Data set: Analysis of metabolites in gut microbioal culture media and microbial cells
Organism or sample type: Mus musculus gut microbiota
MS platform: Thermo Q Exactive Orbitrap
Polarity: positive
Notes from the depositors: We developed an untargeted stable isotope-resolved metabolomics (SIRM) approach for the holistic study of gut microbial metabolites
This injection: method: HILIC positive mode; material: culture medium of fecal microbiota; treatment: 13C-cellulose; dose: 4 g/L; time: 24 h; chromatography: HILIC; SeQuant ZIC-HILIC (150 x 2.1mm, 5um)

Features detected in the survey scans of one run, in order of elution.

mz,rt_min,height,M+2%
261.0405,3.47,7.0e5,-
436.3418,3.49,1.1e6,-
169.0857,3.49,7.5e5,-
190.0894,3.51,3.9e6,-
345.0532,3.51,2.0e6,-
124.0870,3.51,7.8e5,-
316.0158,3.51,6.7e5,-
408.3099,3.54,2.9e6,-
268.0228,3.54,7.5e5,-
327.2734,3.54,4.9e5,-
434.3785,3.56,9.4e5,-
258.1231,3.56,5.2e5,-
349.3447,3.59,3.3e6,-
470.3689,3.59,2.8e6,-
75.1004,3.59,1.6e6,-
245.1855,3.59,1.2e6,-
116.1072,3.59,1.0e6,-
469.3656,3.59,9.2e5,-
163.1608,3.59,7.3e5,-
130.1314,3.59,7.0e5,-
348.3414,3.59,6.3e5,-
145.1503,3.59,6.3e5,-
141.1385,3.59,5.0e5,-
250.2555,3.61,3.7e6,-
233.2483,3.61,2.9e6,-
204.1228,3.61,2.9e6,7
253.2157,3.61,2.0e6,-
271.2262,3.61,1.9e6,-
266.0875,3.61,1.3e6,-
303.2836,3.61,8.5e5,-
119.1438,3.61,8.4e5,-
322.3170,3.61,8.0e5,-
148.1418,3.61,7.1e5,-
420.3309,3.61,6.7e5,-
235.2053,3.61,6.6e5,-
134.1625,3.61,5.6e5,-
194.1747,3.61,5.3e5,-
118.0864,3.63,4.1e6,-
285.2730,3.63,2.7e6,-
132.0966,3.63,8.5e5,-
257.9740,3.63,8.0e5,-
191.1830,3.63,7.2e5,-
249.2521,3.63,6.7e5,-
289.2365,3.63,6.0e5,-
104.1250,3.63,5.8e5,-
166.1523,3.63,5.6e5,-
209.1936,3.63,4.7e5,-
224.1390,3.66,3.2e6,-
267.2626,3.66,2.6e6,-
188.1279,3.66,2.4e6,-
190.1345,3.66,1.1e6,-
139.0752,3.66,1.0e6,-
232.2450,3.66,9.9e5,-
158.1537,3.66,9.1e5,-
224.1188,3.66,7.4e5,-
170.1173,3.66,6.4e5,-
181.1713,3.66,5.9e5,-
297.9623,3.66,5.5e5,-
143.1347,3.66,5.5e5,-
128.1158,3.66,4.8e5,-
179.1557,3.66,4.6e5,-
522.3776,3.68,3.3e6,-
370.2328,3.68,5.3e5,-
161.1451,3.68,5.0e5,-
288.0570,3.68,4.6e5,-
284.0437,3.70,1.9e6,-
301.0635,3.70,1.1e6,-
286.0504,3.70,8.8e5,-
224.0736,3.70,8.6e5,-
111.0807,3.70,8.0e5,-
556.3618,3.70,6.5e5,-
174.1487,3.70,4.9e5,-
284.1388,3.73,2.3e6,-
88.0762,3.73,2.2e6,-
365.0794,3.73,2.1e6,-
328.3203,3.73,8.9e5,-
234.0179,3.73,7.9e5,-
259.1111,3.73,7.4e5,-
265.9903,3.73,7.4e5,-
354.2016,3.73,7.2e5,-
157.1335,3.73,6.4e5,-
153.0909,3.73,5.1e5,-
187.0231,3.73,5.0e5,-
160.0756,3.73,4.9e5,-
284.1964,3.73,4.6e5,-
315.3022,3.75,4.4e6,-
333.3127,3.75,3.0e6,-
350.3199,3.75,2.9e6,-
482.4175,3.75,2.3e6,-
365.3307,3.75,2.1e6,-
202.0465,3.75,2.0e6,-
394.3651,3.75,1.9e6,-
314.2985,3.75,1.6e6,-
207.1780,3.75,1.6e6,-
396.3810,3.75,1.5e6,-
361.0303,3.75,1.3e6,-
296.2883,3.75,1.2e6,-
117.1282,3.75,1.2e6,-
182.1473,3.75,1.1e6,-
332.3094,3.75,9.5e5,-
230.0478,3.75,9.3e5,-
272.2609,3.75,8.0e5,-
481.4151,3.75,7.9e5,-
99.0921,3.75,7.7e5,-
348.2740,3.75,6.1e5,-
254.2505,3.75,6.0e5,-
132.1073,3.75,5.9e5,-
279.2314,3.75,5.8e5,-
356.2171,3.75,5.2e5,-
297.2917,3.78,3.8e6,-
480.4016,3.78,2.8e6,-
225.1885,3.78,1.9e6,-
312.2833,3.78,1.1e6,-
226.1798,3.78,1.0e6,-
479.3989,3.78,9.2e5,-
392.3491,3.78,8.6e5,-
244.1903,3.78,8.6e5,-
164.1367,3.78,7.6e5,-
261.0979,3.78,7.4e5,-
393.3618,3.78,5.9e5,-
160.1692,3.78,5.4e5,-
250.2193,3.78,4.9e5,-
214.1434,3.78,4.8e5,-
514.3857,3.78,4.7e5,-
349.3075,3.80,5.0e6,-
313.2866,3.80,3.7e6,-
310.1181,3.80,3.2e6,-
348.3042,3.80,2.2e6,-
364.3180,3.80,2.2e6,-
311.2709,3.80,1.9e6,-
331.2971,3.80,1.7e6,-
478.3853,3.80,1.0e6,-
159.0473,3.80,8.6e5,-
363.3147,3.80,8.4e5,-
330.2937,3.80,6.8e5,-
206.0480,3.80,5.6e5,-
226.0022,3.80,4.9e5,-
398.3410,3.82,5.2e6,-
170.0745,3.82,4.2e6,-
524.3937,3.82,4.2e6,-
90.0554,3.82,3.9e6,-
169.0759,3.82,3.7e6,-
222.0580,3.82,3.2e6,-
133.0522,3.82,2.8e6,-
210.1235,3.82,2.6e6,-
231.1122,3.82,2.5e6,-
307.2010,3.82,1.9e6,-
295.2762,3.82,1.5e6,-
124.0758,3.82,1.3e6,-
347.2918,3.82,1.3e6,-
304.1316,3.82,1.2e6,-
151.0964,3.82,1.1e6,-
293.2605,3.82,7.9e5,-
310.2675,3.82,6.1e5,-
144.0654,3.85,5.3e6,-
164.0818,3.85,5.1e6,-
180.1017,3.85,5.0e6,-
175.1350,3.85,4.9e6,-
595.3481,3.85,4.6e6,-
83.0610,3.85,4.6e6,-
155.1178,3.85,4.6e6,-
271.0530,3.85,4.5e6,-
217.1544,3.85,4.5e6,-
154.0861,3.85,4.5e6,-
108.0447,3.85,4.1e6,-
173.1284,3.85,4.1e6,-
247.1186,3.85,4.0e6,-
288.1912,3.85,4.0e6,-
253.1653,3.85,3.9e6,-
154.0974,3.85,3.9e6,-
218.2111,3.85,3.9e6,-
115.0868,3.85,3.6e6,-
140.0705,3.85,3.4e6,-
130.0863,3.85,3.3e6,-
124.0870,3.85,3.2e6,-
267.1447,3.85,3.2e6,-
292.3025,3.85,3.1e6,-
272.1852,3.85,3.1e6,-
385.2438,3.85,2.9e6,-
177.1418,3.85,2.8e6,-
302.1956,3.85,2.7e6,-
123.0918,3.85,2.7e6,-
254.1494,3.85,2.7e6,-
144.1018,3.85,2.6e6,-
439.2905,3.85,2.6e6,-
203.1213,3.85,2.5e6,-
129.0659,3.85,2.5e6,-
131.1179,3.85,2.4e6,-
168.0589,3.85,2.4e6,-
305.1853,3.85,2.4e6,-
438.4011,3.85,2.3e6,-
102.0585,3.85,2.3e6,-
282.1808,3.85,2.2e6,-
133.0721,3.85,2.2e6,-
239.1386,3.85,2.2e6,-
346.1867,3.85,2.2e6,-
149.0709,3.85,2.1e6,-
249.1344,3.85,2.0e6,-
458.4181,3.85,2.0e6,-
109.0763,3.85,1.9e6,-
